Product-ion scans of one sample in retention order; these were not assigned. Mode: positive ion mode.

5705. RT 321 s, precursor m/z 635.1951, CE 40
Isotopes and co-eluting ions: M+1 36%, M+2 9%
|| m/e || abundance ||
|| 70.066 || 1 ||
|| 119.867 || 1 ||
|| 124.040 || 1 ||
|| 168.115 || 1 ||
|| 205.047 || 3 ||
|| 213.770 || 1 ||
|| 216.805 || 1 ||
|| 300.949 || 2 ||
|| 300.995 || 1 ||
|| 319.079 || 1 ||
|| 381.897 || 1 ||
|| 617.175 || 2 ||
|| 635.193 || 100 ||

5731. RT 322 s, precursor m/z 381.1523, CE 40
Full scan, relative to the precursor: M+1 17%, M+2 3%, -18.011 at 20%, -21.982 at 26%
|| m/e || abundance ||
|| 177.055 || 1 ||
|| 217.150 || 3 ||
|| 219.065 || 1 ||
|| 300.952 || 1 ||
|| 349.072 || 1 ||
|| 363.178 || 1 ||
|| 381.151 || 100 ||

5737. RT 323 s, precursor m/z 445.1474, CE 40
|| m/e || abundance ||
|| 70.066 || 4 ||
|| 121.028 || 5 ||
|| 205.048 || 5 ||
|| 215.959 || 10 ||
|| 250.082 || 3 ||
|| 294.052 || 9 ||
|| 295.059 || 5 ||
|| 307.060 || 13 ||
|| 325.071 || 8 ||
|| 337.071 || 20 ||
|| 355.082 || 6 ||
|| 367.082 || 3 ||
|| 379.080 || 9 ||
|| 391.080 || 8 ||
|| 409.092 || 14 ||
|| 415.136 || 5 ||
|| 427.102 || 24 ||
|| 445.148 || 100 ||

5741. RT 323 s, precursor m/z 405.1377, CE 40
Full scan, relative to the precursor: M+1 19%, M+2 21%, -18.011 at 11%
|| m/e || abundance ||
|| 70.066 || 3 ||
|| 91.054 || 2 ||
|| 119.049 || 3 ||
|| 121.028 || 3 ||
|| 147.044 || 3 ||
|| 167.070 || 3 ||
|| 175.039 || 5 ||
|| 177.055 || 3 ||
|| 181.049 || 2 ||
|| 198.053 || 12 ||
|| 207.065 || 7 ||
|| 229.104 || 5 ||
|| 244.058 || 55 ||
|| 299.021 || 2 ||
|| 300.952 || 2 ||
|| 360.066 || 2 ||
|| 375.073 || 4 ||
|| 405.135 || 100 ||

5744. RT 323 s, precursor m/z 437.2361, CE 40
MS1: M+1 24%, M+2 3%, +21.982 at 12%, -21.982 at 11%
|| m/e || abundance ||
|| 112.991 || 1 ||
|| 147.044 || 3 ||
|| 151.040 || 1 ||
|| 159.033 || 1 ||
|| 168.982 || 1 ||
|| 177.044 || 1 ||
|| 181.051 || 1 ||
|| 204.103 || 1 ||
|| 248.001 || 1 ||
|| 300.970 || 1 ||
|| 303.075 || 1 ||
|| 369.114 || 1 ||
|| 373.081 || 1 ||
|| 437.236 || 100 ||

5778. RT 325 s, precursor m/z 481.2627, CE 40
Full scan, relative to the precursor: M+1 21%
|| m/e || abundance ||
|| 70.066 || 1 ||
|| 137.060 || 1 ||
|| 173.043 || 1 ||
|| 177.055 || 2 ||
|| 201.054 || 4 ||
|| 256.061 || 6 ||
|| 263.071 || 1 ||
|| 291.066 || 1 ||
|| 300.980 || 1 ||
|| 321.077 || 1 ||
|| 323.091 || 2 ||
|| 347.093 || 1 ||
|| 379.080 || 1 ||
|| 392.115 || 1 ||
|| 404.114 || 1 ||
|| 445.099 || 1 ||
|| 463.104 || 1 ||
|| 481.264 || 100 ||

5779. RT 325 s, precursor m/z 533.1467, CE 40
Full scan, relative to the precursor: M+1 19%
|| m/e || abundance ||
|| 106.029 || 2 ||
|| 124.039 || 2 ||
|| 137.059 || 2 ||
|| 151.038 || 2 ||
|| 177.054 || 2 ||
|| 189.051 || 4 ||
|| 205.049 || 5 ||
|| 207.065 || 3 ||
|| 216.115 || 11 ||
|| 227.053 || 44 ||
|| 245.064 || 5 ||
|| 269.060 || 2 ||
|| 300.971 || 3 ||
|| 329.084 || 54 ||
|| 330.085 || 2 ||
|| 335.069 || 3 ||
|| 503.180 || 1 ||
|| 533.141 || 100 ||

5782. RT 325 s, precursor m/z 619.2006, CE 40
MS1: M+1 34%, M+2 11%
|| m/e || abundance ||
|| 84.081 || 2 ||
|| 87.999 || 1 ||
|| 106.029 || 2 ||
|| 124.039 || 3 ||
|| 131.049 || 2 ||
|| 205.047 || 3 ||
|| 230.053 || 2 ||
|| 276.214 || 2 ||
|| 279.211 || 2 ||
|| 300.943 || 3 ||
|| 300.987 || 3 ||
|| 303.083 || 2 ||
|| 310.126 || 1 ||
|| 497.254 || 2 ||
|| 619.198 || 100 ||

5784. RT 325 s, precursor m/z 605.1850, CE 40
|| m/e || abundance ||
|| 70.066 || 38 ||
|| 84.081 || 37 ||
|| 113.021 || 39 ||
|| 124.039 || 61 ||
|| 127.038 || 35 ||
|| 177.055 || 36 ||
|| 185.044 || 35 ||
|| 201.037 || 37 ||
|| 203.054 || 68 ||
|| 207.066 || 50 ||
|| 235.028 || 41 ||
|| 246.051 || 36 ||
|| 268.081 || 50 ||
|| 300.972 || 89 ||
|| 355.116 || 100 ||
|| 372.089 || 38 ||
|| 395.113 || 36 ||
|| 402.097 || 45 ||

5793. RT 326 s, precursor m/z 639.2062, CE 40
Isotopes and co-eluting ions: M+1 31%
|| m/e || abundance ||
|| 70.066 || 2 ||
|| 71.020 || 3 ||
|| 124.039 || 3 ||
|| 177.052 || 2 ||
|| 205.047 || 45 ||
|| 270.054 || 2 ||
|| 300.955 || 5 ||
|| 315.050 || 6 ||
|| 331.081 || 22 ||
|| 429.115 || 2 ||
|| 444.138 || 7 ||
|| 445.150 || 2 ||
|| 493.133 || 4 ||
|| 577.210 || 2 ||
|| 595.215 || 8 ||
|| 609.194 || 2 ||
|| 621.185 || 2 ||
|| 639.204 || 100 ||

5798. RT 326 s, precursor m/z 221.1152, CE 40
|| m/e || abundance ||
|| 58.066 || 100 ||
|| 74.061 || 4 ||
|| 91.055 || 3 ||
|| 105.070 || 4 ||
|| 119.086 || 3 ||
|| 130.066 || 4 ||
|| 133.101 || 3 ||
|| 146.060 || 3 ||
|| 148.076 || 7 ||
|| 158.060 || 3 ||
|| 159.039 || 3 ||
|| 160.076 || 6 ||
|| 161.060 || 12 ||
|| 161.097 || 3 ||
|| 175.112 || 3 ||
|| 176.070 || 4 ||
|| 203.069 || 3 ||
|| 217.264 || 4 ||

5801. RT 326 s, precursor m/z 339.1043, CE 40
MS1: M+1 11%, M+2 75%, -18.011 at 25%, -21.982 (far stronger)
|| m/e || abundance ||
|| 62.982 || 3 ||
|| 69.034 || 2 ||
|| 81.034 || 3 ||
|| 81.070 || 1 ||
|| 104.993 || 20 ||
|| 109.029 || 1 ||
|| 116.992 || 3 ||
|| 117.034 || 5 ||
|| 127.039 || 2 ||
|| 145.028 || 16 ||
|| 149.060 || 3 ||
|| 165.013 || 3 ||
|| 177.055 || 43 ||
|| 178.058 || 2 ||
|| 219.062 || 2 ||
|| 219.773 || 2 ||
|| 321.096 || 6 ||
|| 339.102 || 100 ||

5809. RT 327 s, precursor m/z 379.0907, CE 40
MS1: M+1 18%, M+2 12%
|| m/e || abundance ||
|| 56.966 || 6 ||
|| 98.976 || 100 ||
|| 116.986 || 19 ||
|| 158.997 || 71 ||
|| 171.033 || 13 ||
|| 177.007 || 28 ||
|| 189.043 || 15 ||
|| 213.044 || 11 ||
|| 219.018 || 13 ||
|| 231.054 || 24 ||
|| 234.990 || 6 ||
|| 249.065 || 5 ||
|| 273.065 || 10 ||
|| 300.957 || 7 ||
|| 333.084 || 8 ||
|| 351.096 || 56 ||
|| 369.106 || 11 ||
|| 379.091 || 47 ||

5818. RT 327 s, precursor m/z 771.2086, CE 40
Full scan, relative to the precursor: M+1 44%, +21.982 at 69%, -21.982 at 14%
|| m/e || abundance ||
|| 91.054 || 16 ||
|| 119.049 || 36 ||
|| 124.039 || 7 ||
|| 147.044 || 29 ||
|| 175.039 || 59 ||
|| 205.047 || 20 ||
|| 207.065 || 79 ||
|| 283.059 || 7 ||
|| 286.047 || 17 ||
|| 300.963 || 15 ||
|| 301.070 || 100 ||
|| 337.070 || 9 ||
|| 367.079 || 11 ||
|| 369.116 || 11 ||
|| 391.085 || 6 ||
|| 463.121 || 29 ||
|| 651.159 || 9 ||
|| 705.189 || 8 ||

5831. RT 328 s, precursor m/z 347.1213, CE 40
|| m/e || abundance ||
|| 167.068 || 1 ||
|| 185.042 || 1 ||
|| 185.079 || 4 ||
|| 203.053 || 4 ||
|| 215.221 || 2 ||
|| 285.132 || 2 ||
|| 301.126 || 21 ||
|| 302.130 || 1 ||
|| 329.112 || 1 ||
|| 347.126 || 100 ||

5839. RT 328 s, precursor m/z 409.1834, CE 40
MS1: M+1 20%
|| m/e || abundance ||
|| 203.053 || 1 ||
|| 215.840 || 1 ||
|| 215.866 || 1 ||
|| 233.078 || 1 ||
|| 300.967 || 1 ||
|| 409.182 || 100 ||

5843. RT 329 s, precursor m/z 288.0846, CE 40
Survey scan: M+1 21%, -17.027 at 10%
|| m/e || abundance ||
|| 56.966 || 1 ||
|| 60.082 || 1 ||
|| 70.066 || 1 ||
|| 72.081 || 1 ||
|| 81.034 || 2 ||
|| 81.070 || 1 ||
|| 83.050 || 1 ||
|| 85.029 || 1 ||
|| 86.097 || 1 ||
|| 90.977 || 1 ||
|| 93.070 || 2 ||
|| 99.044 || 1 ||
|| 127.039 || 2 ||
|| 156.081 || 2 ||
|| 183.092 || 1 ||
|| 229.098 || 3 ||
|| 257.064 || 2 ||
|| 288.085 || 100 ||

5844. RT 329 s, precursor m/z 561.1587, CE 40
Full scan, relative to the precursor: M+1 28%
|| m/e || abundance ||
|| 70.066 || 1 ||
|| 104.847 || 1 ||
|| 105.006 || 1 ||
|| 124.039 || 1 ||
|| 151.038 || 1 ||
|| 163.076 || 1 ||
|| 175.037 || 1 ||
|| 177.054 || 1 ||
|| 181.049 || 1 ||
|| 205.047 || 3 ||
|| 207.066 || 1 ||
|| 300.968 || 1 ||
|| 307.064 || 1 ||
|| 399.144 || 1 ||
|| 409.181 || 1 ||
|| 517.192 || 2 ||
|| 561.156 || 100 ||

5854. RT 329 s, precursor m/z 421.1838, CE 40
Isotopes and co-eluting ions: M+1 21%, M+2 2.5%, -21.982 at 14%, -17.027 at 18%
|| m/e || abundance ||
|| 124.040 || 1 ||
|| 151.039 || 1 ||
|| 153.055 || 1 ||
|| 157.035 || 1 ||
|| 217.199 || 2 ||
|| 219.067 || 1 ||
|| 234.991 || 1 ||
|| 235.060 || 3 ||
|| 277.071 || 2 ||
|| 287.098 || 2 ||
|| 329.109 || 2 ||
|| 375.114 || 1 ||
|| 376.047 || 1 ||
|| 385.161 || 3 ||
|| 403.112 || 1 ||
|| 403.173 || 18 ||
|| 404.177 || 1 ||
|| 421.187 || 100 ||

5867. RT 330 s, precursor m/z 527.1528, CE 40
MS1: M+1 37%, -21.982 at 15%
|| m/e || abundance ||
|| 124.040 || 1 ||
|| 177.055 || 1 ||
|| 185.042 || 1 ||
|| 203.053 || 2 ||
|| 216.196 || 7 ||
|| 217.048 || 3 ||
|| 231.062 || 4 ||
|| 247.057 || 1 ||
|| 248.065 || 2 ||
|| 300.955 || 2 ||
|| 302.076 || 17 ||
|| 303.083 || 2 ||
|| 351.142 || 2 ||
|| 365.104 || 7 ||
|| 447.156 || 1 ||
|| 497.144 || 1 ||
|| 509.154 || 1 ||
|| 527.153 || 100 ||

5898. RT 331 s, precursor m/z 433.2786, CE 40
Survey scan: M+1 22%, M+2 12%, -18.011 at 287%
|| m/e || abundance ||
|| 271.060 || 2 ||
|| 415.261 || 1 ||
|| 433.277 || 100 ||

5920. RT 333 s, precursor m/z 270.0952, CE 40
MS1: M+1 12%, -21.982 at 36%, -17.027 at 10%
|| m/e || abundance ||
|| 56.965 || 1 ||
|| 79.055 || 1 ||
|| 81.034 || 2 ||
|| 81.070 || 1 ||
|| 84.960 || 2 ||
|| 127.039 || 2 ||
|| 154.085 || 3 ||
|| 157.011 || 30 ||
|| 183.081 || 1 ||
|| 211.075 || 1 ||
|| 227.069 || 2 ||
|| 238.113 || 2 ||
|| 238.141 || 30 ||
|| 240.078 || 1 ||
|| 243.019 || 1 ||
|| 256.028 || 1 ||
|| 257.034 || 2 ||
|| 270.095 || 100 ||

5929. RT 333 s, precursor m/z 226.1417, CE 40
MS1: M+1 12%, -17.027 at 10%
|| m/e || abundance ||
|| 194.115 || 100 ||
|| 226.141 || 38 ||

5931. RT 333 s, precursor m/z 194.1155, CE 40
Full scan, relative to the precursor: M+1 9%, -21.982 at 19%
|| m/e || abundance ||
|| 89.039 || 8 ||
|| 91.055 || 5 ||
|| 92.058 || 5 ||
|| 107.050 || 3 ||
|| 110.061 || 3 ||
|| 117.034 || 23 ||
|| 134.036 || 4 ||
|| 134.105 || 3 ||
|| 135.044 || 9 ||
|| 135.080 || 3 ||
|| 145.028 || 56 ||
|| 149.060 || 15 ||
|| 149.096 || 6 ||
|| 163.039 || 6 ||
|| 177.055 || 100 ||
|| 177.090 || 5 ||
|| 181.071 || 3 ||
|| 194.116 || 72 ||

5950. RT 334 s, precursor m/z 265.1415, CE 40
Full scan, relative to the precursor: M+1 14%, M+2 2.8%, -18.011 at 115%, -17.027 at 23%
|| m/e || abundance ||
|| 69.071 || 1 ||
|| 72.082 || 1 ||
|| 91.055 || 1 ||
|| 95.050 || 1 ||
|| 105.070 || 1 ||
|| 109.065 || 1 ||
|| 119.086 || 1 ||
|| 121.029 || 2 ||
|| 122.072 || 3 ||
|| 131.086 || 1 ||
|| 145.065 || 1 ||
|| 173.072 || 1 ||
|| 205.087 || 1 ||
|| 207.101 || 2 ||
|| 219.138 || 2 ||
|| 247.098 || 1 ||
|| 247.133 || 2 ||
|| 265.142 || 100 ||

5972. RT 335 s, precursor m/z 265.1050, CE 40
|| m/e || abundance ||
|| 72.081 || 7 ||
|| 81.070 || 7 ||
|| 91.055 || 5 ||
|| 93.070 || 6 ||
|| 95.049 || 6 ||
|| 95.086 || 5 ||
|| 105.070 || 5 ||
|| 109.065 || 8 ||
|| 119.086 || 4 ||
|| 121.028 || 7 ||
|| 121.101 || 4 ||
|| 122.072 || 12 ||
|| 173.073 || 9 ||
|| 205.086 || 5 ||
|| 207.101 || 5 ||
|| 247.097 || 6 ||
|| 247.132 || 9 ||
|| 265.106 || 100 ||

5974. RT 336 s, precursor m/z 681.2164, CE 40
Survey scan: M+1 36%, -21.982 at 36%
|| m/e || abundance ||
|| 151.039 || 6 ||
|| 175.038 || 3 ||
|| 203.032 || 5 ||
|| 204.039 || 5 ||
|| 205.047 || 12 ||
|| 207.066 || 3 ||
|| 230.055 || 14 ||
|| 231.063 || 7 ||
|| 300.975 || 7 ||
|| 303.082 || 4 ||
|| 401.120 || 8 ||
|| 423.102 || 4 ||
|| 441.116 || 3 ||
|| 441.423 || 3 ||
|| 456.140 || 27 ||
|| 457.148 || 15 ||
|| 651.208 || 4 ||
|| 681.213 || 100 ||

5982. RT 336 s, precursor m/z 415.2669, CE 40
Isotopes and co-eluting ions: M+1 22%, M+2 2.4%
|| m/e || abundance ||
|| 327.214 || 3 ||
|| 355.246 || 3 ||
|| 415.266 || 100 ||

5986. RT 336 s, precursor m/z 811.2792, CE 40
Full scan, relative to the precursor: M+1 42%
|| m/e || abundance ||
|| 124.040 || 2 ||
|| 163.938 || 1 ||
|| 215.989 || 7 ||
|| 216.016 || 7 ||
|| 242.293 || 2 ||
|| 300.979 || 3 ||
|| 349.176 || 2 ||
|| 811.277 || 100 ||

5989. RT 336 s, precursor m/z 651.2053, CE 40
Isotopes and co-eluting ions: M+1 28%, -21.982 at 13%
|| m/e || abundance ||
|| 51.988 || 2 ||
|| 204.040 || 2 ||
|| 205.048 || 10 ||
|| 230.053 || 9 ||
|| 230.875 || 2 ||
|| 300.973 || 13 ||
|| 302.675 || 2 ||
|| 303.080 || 2 ||
|| 324.755 || 2 ||
|| 371.112 || 3 ||
|| 456.141 || 12 ||
|| 457.148 || 4 ||
|| 621.198 || 2 ||
|| 651.203 || 100 ||

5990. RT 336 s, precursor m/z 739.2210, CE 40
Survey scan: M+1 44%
|| m/e || abundance ||
|| 159.042 || 16 ||
|| 175.040 || 9 ||
|| 205.048 || 16 ||
|| 207.066 || 15 ||
|| 207.879 || 5 ||
|| 214.151 || 51 ||
|| 214.178 || 39 ||
|| 215.068 || 6 ||
|| 254.911 || 7 ||
|| 300.976 || 18 ||
|| 311.292 || 6 ||
|| 423.693 || 6 ||
|| 695.230 || 70 ||
|| 739.219 || 100 ||

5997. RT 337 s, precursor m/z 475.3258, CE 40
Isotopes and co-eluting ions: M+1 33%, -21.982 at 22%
|| m/e || abundance ||
|| 64.978 || 1 ||
|| 85.029 || 1 ||
|| 93.070 || 1 ||
|| 127.039 || 1 ||
|| 131.087 || 1 ||
|| 133.102 || 1 ||
|| 149.097 || 1 ||
|| 177.056 || 1 ||
|| 191.144 || 1 ||
|| 209.154 || 1 ||
|| 227.165 || 1 ||
|| 300.971 || 1 ||
|| 313.155 || 1 ||
|| 367.124 || 1 ||
|| 393.188 || 1 ||
|| 415.266 || 1 ||
|| 457.210 || 1 ||
|| 475.328 || 100 ||

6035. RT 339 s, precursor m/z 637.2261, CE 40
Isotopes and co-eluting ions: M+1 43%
|| m/e || abundance ||
|| 78.885 || 1 ||
|| 124.039 || 1 ||
|| 159.042 || 2 ||
|| 189.053 || 8 ||
|| 205.048 || 2 ||
|| 300.954 || 4 ||
|| 301.002 || 1 ||
|| 412.151 || 2 ||
|| 425.121 || 3 ||
|| 427.134 || 2 ||
|| 440.143 || 7 ||
|| 441.146 || 1 ||
|| 442.158 || 4 ||
|| 637.224 || 100 ||

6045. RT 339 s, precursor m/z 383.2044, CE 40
|| m/e || abundance ||
|| 81.070 || 30 ||
|| 104.993 || 100 ||
|| 109.065 || 28 ||
|| 234.068 || 29 ||
|| 247.075 || 37 ||
|| 248.082 || 28 ||
|| 276.078 || 29 ||
|| 277.085 || 33 ||
|| 291.101 || 36 ||
|| 293.080 || 32 ||
|| 300.986 || 34 ||
|| 323.128 || 45 ||
|| 337.106 || 33 ||
|| 351.082 || 91 ||
|| 351.123 || 47 ||
|| 353.102 || 39 ||
|| 365.193 || 52 ||
|| 368.124 || 36 ||

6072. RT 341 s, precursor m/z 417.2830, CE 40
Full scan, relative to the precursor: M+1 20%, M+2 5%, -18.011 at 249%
|| m/e || abundance ||
|| 79.055 || 1 ||
|| 107.050 || 2 ||
|| 117.070 || 1 ||
|| 123.044 || 1 ||
|| 131.049 || 1 ||
|| 145.065 || 2 ||
|| 167.070 || 27 ||
|| 168.074 || 2 ||
|| 173.060 || 5 ||
|| 181.049 || 14 ||
|| 182.053 || 1 ||
|| 191.070 || 3 ||
|| 205.085 || 1 ||
|| 233.081 || 2 ||
|| 235.097 || 1 ||
|| 387.143 || 4 ||
|| 399.142 || 1 ||
|| 417.281 || 100 ||

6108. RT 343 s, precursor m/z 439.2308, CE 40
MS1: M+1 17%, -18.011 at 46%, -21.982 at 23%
|| m/e || abundance ||
|| 58.961 || 1 ||
|| 64.978 || 2 ||
|| 70.066 || 1 ||
|| 98.975 || 3 ||
|| 107.086 || 1 ||
|| 109.102 || 1 ||
|| 133.101 || 3 ||
|| 158.997 || 1 ||
|| 191.144 || 1 ||
|| 203.054 || 1 ||
|| 277.073 || 1 ||
|| 300.969 || 3 ||
|| 337.097 || 1 ||
|| 395.123 || 1 ||
|| 407.204 || 1 ||
|| 421.145 || 3 ||
|| 421.221 || 2 ||
|| 439.230 || 100 ||

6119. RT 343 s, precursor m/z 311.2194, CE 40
|| m/e || abundance ||
|| 56.965 || 14 ||
|| 84.960 || 8 ||
|| 137.060 || 14 ||
|| 213.081 || 5 ||
|| 215.227 || 20 ||
|| 219.081 || 6 ||
|| 239.030 || 7 ||
|| 249.146 || 16 ||
|| 251.097 || 10 ||
|| 265.112 || 5 ||
|| 269.105 || 11 ||
|| 279.100 || 8 ||
|| 279.158 || 10 ||
|| 283.123 || 5 ||
|| 293.136 || 13 ||
|| 297.065 || 8 ||
|| 297.102 || 34 ||
|| 311.219 || 100 ||

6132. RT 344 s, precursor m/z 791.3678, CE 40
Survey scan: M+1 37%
|| m/e || abundance ||
|| 55.000 || 6 ||
|| 70.957 || 7 ||
|| 103.025 || 8 ||
|| 185.042 || 8 ||
|| 245.065 || 17 ||
|| 300.981 || 28 ||
|| 363.250 || 10 ||
|| 381.264 || 9 ||
|| 437.271 || 7 ||
|| 463.303 || 15 ||
|| 525.303 || 22 ||
|| 747.376 || 19 ||
|| 791.367 || 100 ||

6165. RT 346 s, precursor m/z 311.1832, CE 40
|| m/e || abundance ||
|| 56.966 || 3 ||
|| 81.070 || 3 ||
|| 84.960 || 5 ||
|| 121.065 || 2 ||
|| 137.060 || 4 ||
|| 215.162 || 4 ||
|| 215.188 || 8 ||
|| 219.081 || 2 ||
|| 249.146 || 8 ||
|| 251.100 || 2 ||
|| 269.106 || 2 ||
|| 279.098 || 2 ||
|| 279.155 || 8 ||
|| 293.136 || 5 ||
|| 293.172 || 2 ||
|| 297.101 || 6 ||
|| 300.963 || 3 ||
|| 311.183 || 100 ||

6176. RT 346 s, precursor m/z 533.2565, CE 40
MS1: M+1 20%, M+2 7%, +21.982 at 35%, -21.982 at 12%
|| m/e || abundance ||
|| 58.961 || 1 ||
|| 64.978 || 3 ||
|| 110.072 || 1 ||
|| 124.039 || 1 ||
|| 137.059 || 2 ||
|| 149.058 || 1 ||
|| 151.038 || 1 ||
|| 177.055 || 1 ||
|| 186.030 || 1 ||
|| 216.803 || 5 ||
|| 216.829 || 3 ||
|| 255.212 || 1 ||
|| 300.964 || 2 ||
|| 311.243 || 1 ||
|| 357.225 || 14 ||
|| 399.231 || 2 ||
|| 515.238 || 1 ||
|| 533.253 || 100 ||

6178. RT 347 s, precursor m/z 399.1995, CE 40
|| m/e || abundance ||
|| 311.220 || 100 ||
|| 339.251 || 73 ||

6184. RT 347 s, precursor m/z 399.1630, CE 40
|| m/e || abundance ||
|| 311.219 || 31 ||
|| 339.250 || 22 ||
|| 381.260 || 11 ||
|| 399.163 || 100 ||

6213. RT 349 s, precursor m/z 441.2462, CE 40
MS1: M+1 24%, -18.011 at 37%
|| m/e || abundance ||
|| 64.978 || 1 ||
|| 131.050 || 1 ||
|| 300.968 || 1 ||
|| 409.222 || 2 ||
|| 423.241 || 1 ||
|| 441.247 || 100 ||

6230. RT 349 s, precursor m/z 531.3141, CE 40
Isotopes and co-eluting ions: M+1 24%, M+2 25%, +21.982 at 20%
|| m/e || abundance ||
|| 58.961 || 1 ||
|| 59.033 || 2 ||
|| 64.978 || 4 ||
|| 173.043 || 1 ||
|| 207.067 || 1 ||
|| 214.827 || 2 ||
|| 214.852 || 13 ||
|| 215.053 || 2 ||
|| 243.085 || 2 ||
|| 281.142 || 1 ||
|| 300.955 || 4 ||
|| 311.219 || 3 ||
|| 339.251 || 2 ||
|| 341.859 || 1 ||
|| 399.268 || 2 ||
|| 471.296 || 1 ||
|| 501.298 || 1 ||
|| 531.317 || 100 ||

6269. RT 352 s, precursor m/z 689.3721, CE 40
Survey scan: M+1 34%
|| m/e || abundance ||
|| 94.899 || 3 ||
|| 185.042 || 5 ||
|| 192.002 || 3 ||
|| 203.053 || 7 ||
|| 251.172 || 4 ||
|| 300.972 || 11 ||
|| 347.095 || 4 ||
|| 347.256 || 12 ||
|| 527.319 || 19 ||
|| 676.176 || 3 ||
|| 689.371 || 100 ||

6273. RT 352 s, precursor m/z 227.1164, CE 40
|| m/e || abundance ||
|| 55.019 || 3 ||
|| 69.070 || 3 ||
|| 81.070 || 2 ||
|| 84.960 || 2 ||
|| 90.977 || 39 ||
|| 93.070 || 3 ||
|| 95.086 || 3 ||
|| 107.086 || 4 ||
|| 121.101 || 2 ||
|| 158.964 || 7 ||
|| 169.086 || 13 ||
|| 195.100 || 100 ||
|| 196.104 || 3 ||
|| 209.115 || 72 ||
|| 210.119 || 2 ||
|| 213.098 || 6 ||
|| 215.196 || 6 ||
|| 215.223 || 4 ||

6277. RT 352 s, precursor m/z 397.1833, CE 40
|| m/e || abundance ||
|| 239.126 || 44 ||
|| 309.203 || 89 ||
|| 337.235 || 100 ||
|| 367.246 || 43 ||
|| 379.244 || 45 ||

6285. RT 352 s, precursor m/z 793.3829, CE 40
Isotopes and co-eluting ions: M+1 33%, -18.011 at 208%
|| m/e || abundance ||
|| 60.055 || 12 ||
|| 185.043 || 25 ||
|| 213.998 || 78 ||
|| 214.025 || 81 ||
|| 245.064 || 19 ||
|| 257.295 || 10 ||
|| 265.084 || 9 ||
|| 289.052 || 14 ||
|| 300.978 || 35 ||
|| 509.308 || 12 ||
|| 527.318 || 35 ||
|| 749.387 || 26 ||
|| 793.384 || 100 ||

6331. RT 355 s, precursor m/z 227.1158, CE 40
|| m/e || abundance ||
|| 56.966 || 3 ||
|| 81.070 || 4 ||
|| 84.960 || 6 ||
|| 90.977 || 100 ||
|| 93.070 || 3 ||
|| 95.050 || 4 ||
|| 107.086 || 5 ||
|| 112.022 || 4 ||
|| 121.101 || 4 ||
|| 133.101 || 3 ||
|| 153.092 || 3 ||
|| 157.101 || 4 ||
|| 158.964 || 20 ||
|| 169.086 || 3 ||
|| 191.143 || 4 ||
|| 195.100 || 48 ||
|| 209.115 || 33 ||
|| 213.080 || 5 ||

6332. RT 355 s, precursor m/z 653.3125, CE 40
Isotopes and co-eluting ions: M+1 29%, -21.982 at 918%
|| m/e || abundance ||
|| 62.982 || 9 ||
|| 94.929 || 6 ||
|| 104.992 || 26 ||
|| 185.043 || 16 ||
|| 300.955 || 22 ||
|| 339.324 || 8 ||
|| 365.268 || 9 ||
|| 467.295 || 8 ||
|| 527.319 || 100 ||
|| 528.317 || 8 ||
|| 549.302 || 11 ||
|| 567.311 || 23 ||
|| 609.323 || 44 ||

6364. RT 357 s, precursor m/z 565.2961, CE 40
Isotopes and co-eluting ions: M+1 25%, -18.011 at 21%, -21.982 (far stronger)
|| m/e || abundance ||
|| 58.961 || 2 ||
|| 62.982 || 8 ||
|| 64.978 || 8 ||
|| 103.013 || 25 ||
|| 104.992 || 6 ||
|| 145.023 || 4 ||
|| 147.003 || 34 ||
|| 207.024 || 4 ||
|| 215.179 || 17 ||
|| 361.227 || 2 ||
|| 381.261 || 14 ||
|| 385.230 || 3 ||
|| 399.266 || 4 ||
|| 403.243 || 2 ||
|| 421.255 || 11 ||
|| 441.276 || 6 ||
|| 483.294 || 10 ||
|| 565.289 || 100 ||

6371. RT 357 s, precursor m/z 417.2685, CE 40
|| m/e || abundance ||
|| 62.982 || 3 ||
|| 64.978 || 4 ||
|| 79.055 || 3 ||
|| 107.050 || 5 ||
|| 117.070 || 4 ||
|| 123.044 || 4 ||
|| 145.065 || 9 ||
|| 167.070 || 100 ||
|| 168.074 || 5 ||
|| 173.060 || 17 ||
|| 181.050 || 33 ||
|| 191.071 || 3 ||
|| 205.087 || 3 ||
|| 233.081 || 8 ||
|| 235.098 || 3 ||
|| 301.180 || 3 ||
|| 387.144 || 13 ||
|| 399.262 || 10 ||

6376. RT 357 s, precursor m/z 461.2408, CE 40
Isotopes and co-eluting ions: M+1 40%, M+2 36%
|| m/e || abundance ||
|| 56.966 || 19 ||
|| 64.978 || 33 ||
|| 129.023 || 12 ||
|| 169.054 || 12 ||
|| 183.070 || 10 ||
|| 187.064 || 16 ||
|| 201.081 || 12 ||
|| 214.019 || 11 ||
|| 214.059 || 21 ||
|| 215.096 || 8 ||
|| 227.096 || 9 ||
|| 255.128 || 9 ||
|| 271.158 || 10 ||
|| 300.962 || 8 ||
|| 337.204 || 10 ||
|| 355.215 || 100 ||
|| 373.226 || 16 ||
|| 415.237 || 20 ||

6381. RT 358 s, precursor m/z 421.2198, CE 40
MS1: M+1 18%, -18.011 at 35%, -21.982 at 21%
|| m/e || abundance ||
|| 52.978 || 1 ||
|| 56.965 || 1 ||
|| 58.961 || 1 ||
|| 62.982 || 1 ||
|| 64.978 || 2 ||
|| 76.926 || 1 ||
|| 93.070 || 1 ||
|| 216.921 || 1 ||
|| 269.135 || 1 ||
|| 300.966 || 2 ||
|| 305.133 || 1 ||
|| 389.191 || 1 ||
|| 403.214 || 3 ||
|| 421.217 || 100 ||

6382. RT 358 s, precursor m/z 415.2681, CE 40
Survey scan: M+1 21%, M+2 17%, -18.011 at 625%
|| m/e || abundance ||
|| 62.983 || 5 ||
|| 64.978 || 8 ||
|| 95.086 || 4 ||
|| 107.049 || 7 ||
|| 117.070 || 5 ||
|| 123.044 || 5 ||
|| 145.065 || 7 ||
|| 167.070 || 100 ||
|| 173.060 || 17 ||
|| 181.050 || 36 ||
|| 205.088 || 4 ||
|| 215.945 || 18 ||
|| 233.083 || 6 ||
|| 300.973 || 5 ||
|| 354.271 || 3 ||
|| 387.145 || 15 ||
|| 398.258 || 14 ||
|| 399.264 || 11 ||

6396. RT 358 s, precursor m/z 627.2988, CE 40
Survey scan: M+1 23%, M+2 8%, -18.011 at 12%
|| m/e || abundance ||
|| 54.072 || 4 ||
|| 90.904 || 4 ||
|| 240.274 || 5 ||
|| 245.064 || 7 ||
|| 259.148 || 4 ||
|| 263.293 || 4 ||
|| 289.052 || 14 ||
|| 300.958 || 18 ||
|| 361.235 || 17 ||
|| 379.246 || 11 ||
|| 583.309 || 17 ||
|| 627.296 || 100 ||

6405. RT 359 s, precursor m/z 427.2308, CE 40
|| m/e || abundance ||
|| 58.961 || 2 ||
|| 64.978 || 5 ||
|| 81.070 || 2 ||
|| 197.116 || 4 ||
|| 216.119 || 5 ||
|| 216.146 || 7 ||
|| 225.109 || 2 ||
|| 246.083 || 2 ||
|| 300.971 || 3 ||
|| 307.189 || 2 ||
|| 365.230 || 6 ||
|| 369.188 || 2 ||
|| 377.231 || 2 ||
|| 395.241 || 43 ||
|| 396.244 || 3 ||
|| 397.222 || 2 ||
|| 409.214 || 9 ||
|| 427.225 || 100 ||

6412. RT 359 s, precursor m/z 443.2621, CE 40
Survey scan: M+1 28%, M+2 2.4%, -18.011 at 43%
|| m/e || abundance ||
|| 58.961 || 1 ||
|| 64.978 || 2 ||
|| 214.209 || 1 ||
|| 214.234 || 4 ||
|| 300.977 || 1 ||
|| 339.251 || 1 ||
|| 381.261 || 1 ||
|| 399.270 || 1 ||
|| 411.235 || 1 ||
|| 443.262 || 100 ||

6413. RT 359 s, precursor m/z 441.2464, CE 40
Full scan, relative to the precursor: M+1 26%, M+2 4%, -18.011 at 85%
|| m/e || abundance ||
|| 58.961 || 1 ||
|| 64.978 || 1 ||
|| 81.070 || 1 ||
|| 90.977 || 1 ||
|| 300.972 || 1 ||
|| 337.235 || 1 ||
|| 349.235 || 1 ||
|| 379.246 || 1 ||
|| 381.260 || 1 ||
|| 397.254 || 1 ||
|| 409.217 || 1 ||
|| 441.244 || 100 ||

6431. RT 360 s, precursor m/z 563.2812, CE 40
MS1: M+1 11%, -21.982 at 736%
|| m/e || abundance ||
|| 58.961 || 7 ||
|| 62.983 || 15 ||
|| 64.978 || 20 ||
|| 103.014 || 34 ||
|| 104.993 || 7 ||
|| 145.024 || 7 ||
|| 147.003 || 44 ||
|| 177.052 || 5 ||
|| 261.109 || 4 ||
|| 300.966 || 10 ||
|| 379.244 || 17 ||
|| 383.216 || 6 ||
|| 383.272 || 7 ||
|| 401.156 || 8 ||
|| 419.238 || 14 ||
|| 439.266 || 8 ||
|| 481.279 || 24 ||
|| 563.280 || 100 ||

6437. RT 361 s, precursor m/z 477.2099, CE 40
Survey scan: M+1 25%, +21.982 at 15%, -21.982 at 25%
|| m/e || abundance ||
|| 53.022 || 3 ||
|| 58.961 || 6 ||
|| 64.978 || 11 ||
|| 67.055 || 3 ||
|| 109.102 || 3 ||
|| 145.028 || 15 ||
|| 177.054 || 24 ||
|| 214.232 || 25 ||
|| 214.257 || 3 ||
|| 251.092 || 32 ||
|| 251.123 || 3 ||
|| 273.074 || 8 ||
|| 300.951 || 6 ||
|| 300.987 || 3 ||
|| 445.182 || 64 ||
|| 446.186 || 3 ||
|| 459.268 || 4 ||
|| 477.209 || 100 ||

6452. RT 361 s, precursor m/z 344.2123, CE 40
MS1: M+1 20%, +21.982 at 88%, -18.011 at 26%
|| m/e || abundance ||
|| 64.978 || 1 ||
|| 81.070 || 1 ||
|| 182.053 || 1 ||
|| 214.250 || 6 ||
|| 222.116 || 2 ||
|| 223.122 || 2 ||
|| 237.139 || 3 ||
|| 299.156 || 1 ||
|| 300.162 || 1 ||
|| 300.975 || 2 ||
|| 301.170 || 1 ||
|| 313.105 || 2 ||
|| 327.159 || 1 ||
|| 328.181 || 14 ||
|| 329.188 || 11 ||
|| 329.231 || 1 ||
|| 330.194 || 1 ||
|| 344.213 || 100 ||

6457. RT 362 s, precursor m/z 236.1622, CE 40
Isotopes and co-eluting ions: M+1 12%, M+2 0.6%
|| m/e || abundance ||
|| 131.086 || 1 ||
|| 236.162 || 100 ||

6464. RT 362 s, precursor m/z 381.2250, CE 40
|| m/e || abundance ||
|| 214.855 || 79 ||
|| 349.201 || 100 ||
|| 363.250 || 71 ||

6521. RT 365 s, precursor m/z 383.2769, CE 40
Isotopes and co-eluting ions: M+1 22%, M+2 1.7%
|| m/e || abundance ||
|| 64.978 || 1 ||
|| 215.863 || 1 ||
|| 215.889 || 1 ||
|| 300.964 || 1 ||
|| 383.277 || 100 ||

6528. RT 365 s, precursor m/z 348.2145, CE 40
|| m/e || abundance ||
|| 81.071 || 3 ||
|| 95.086 || 3 ||
|| 136.062 || 5 ||
|| 145.101 || 3 ||
|| 189.090 || 4 ||
|| 195.100 || 4 ||
|| 203.104 || 3 ||
|| 233.117 || 4 ||
|| 261.147 || 3 ||
|| 278.057 || 3 ||
|| 291.157 || 5 ||
|| 300.943 || 4 ||
|| 315.119 || 5 ||
|| 316.124 || 100 ||
|| 316.166 || 4 ||
|| 317.126 || 7 ||
|| 317.168 || 3 ||
|| 331.188 || 23 ||

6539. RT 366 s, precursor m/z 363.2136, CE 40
|| m/e || abundance ||
|| 67.055 || 46 ||
|| 72.082 || 100 ||
|| 90.977 || 83 ||
|| 300.972 || 87 ||
|| 331.186 || 50 ||

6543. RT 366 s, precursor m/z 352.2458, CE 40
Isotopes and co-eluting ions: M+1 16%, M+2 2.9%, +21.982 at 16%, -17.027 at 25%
|| m/e || abundance ||
|| 55.055 || 1 ||
|| 81.070 || 1 ||
|| 95.086 || 1 ||
|| 98.975 || 1 ||
|| 107.086 || 1 ||
|| 112.112 || 1 ||
|| 142.938 || 1 ||
|| 217.081 || 2 ||
|| 217.222 || 2 ||
|| 217.248 || 1 ||
|| 262.133 || 1 ||
|| 278.249 || 1 ||
|| 300.969 || 1 ||
|| 321.164 || 1 ||
|| 334.205 || 1 ||
|| 335.221 || 1 ||
|| 335.305 || 1 ||
|| 352.249 || 100 ||

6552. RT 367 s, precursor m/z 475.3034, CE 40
|| m/e || abundance ||
|| 58.961 || 15 ||
|| 64.978 || 100 ||
|| 213.884 || 15 ||
|| 213.917 || 28 ||
|| 213.956 || 88 ||
|| 213.997 || 11 ||
|| 249.107 || 13 ||
|| 300.952 || 26 ||
|| 335.342 || 15 ||
|| 443.378 || 15 ||
|| 457.276 || 22 ||
|| 457.351 || 17 ||

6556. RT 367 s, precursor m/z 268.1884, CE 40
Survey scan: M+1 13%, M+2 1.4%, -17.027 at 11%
|| m/e || abundance ||
|| 136.062 || 3 ||
|| 236.162 || 100 ||
|| 237.166 || 6 ||
|| 268.188 || 86 ||

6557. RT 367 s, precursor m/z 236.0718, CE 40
|| m/e || abundance ||
|| 86.097 || 19 ||
|| 87.100 || 8 ||
|| 215.140 || 54 ||
|| 215.166 || 9 ||
|| 223.063 || 9 ||
|| 236.072 || 100 ||

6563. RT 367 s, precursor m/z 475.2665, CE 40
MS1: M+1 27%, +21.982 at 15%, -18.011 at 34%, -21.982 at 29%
|| m/e || abundance ||
|| 58.961 || 18 ||
|| 62.982 || 14 ||
|| 64.978 || 100 ||
|| 93.046 || 14 ||
|| 119.085 || 16 ||
|| 177.054 || 18 ||
|| 213.881 || 17 ||
|| 213.915 || 31 ||
|| 213.951 || 92 ||
|| 213.990 || 29 ||
|| 214.025 || 18 ||
|| 254.901 || 12 ||
|| 300.960 || 23 ||
|| 429.215 || 23 ||

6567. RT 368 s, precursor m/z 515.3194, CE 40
|| m/e || abundance ||
|| 58.961 || 2 ||
|| 62.982 || 1 ||
|| 64.978 || 8 ||
|| 99.046 || 1 ||
|| 112.001 || 1 ||
|| 215.053 || 2 ||
|| 216.913 || 4 ||
|| 216.939 || 3 ||
|| 243.084 || 2 ||
|| 295.223 || 1 ||
|| 300.975 || 1 ||
|| 315.156 || 1 ||
|| 324.241 || 1 ||
|| 515.319 || 100 ||

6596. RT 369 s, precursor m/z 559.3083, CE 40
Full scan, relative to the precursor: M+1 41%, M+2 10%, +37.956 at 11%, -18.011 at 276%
|| m/e || abundance ||
|| 58.961 || 3 ||
|| 64.978 || 5 ||
|| 185.042 || 1 ||
|| 203.052 || 2 ||
|| 291.157 || 1 ||
|| 300.917 || 1 ||
|| 300.971 || 2 ||
|| 323.184 || 1 ||
|| 355.214 || 1 ||
|| 361.232 || 2 ||
|| 379.247 || 9 ||
|| 397.259 || 3 ||
|| 482.040 || 1 ||
|| 497.306 || 2 ||
|| 515.283 || 1 ||
|| 527.314 || 1 ||
|| 541.293 || 5 ||
|| 559.304 || 100 ||

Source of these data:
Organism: Triticum aestivum
Mass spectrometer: Thermo Q Exactive HF-X Orbitrap
Sample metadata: material: grain; strain: Zhengmai 7698; method: positive polarity, C18; extract: 80% methanol; sample source: wheat grains; cultivar: ZM7698
Data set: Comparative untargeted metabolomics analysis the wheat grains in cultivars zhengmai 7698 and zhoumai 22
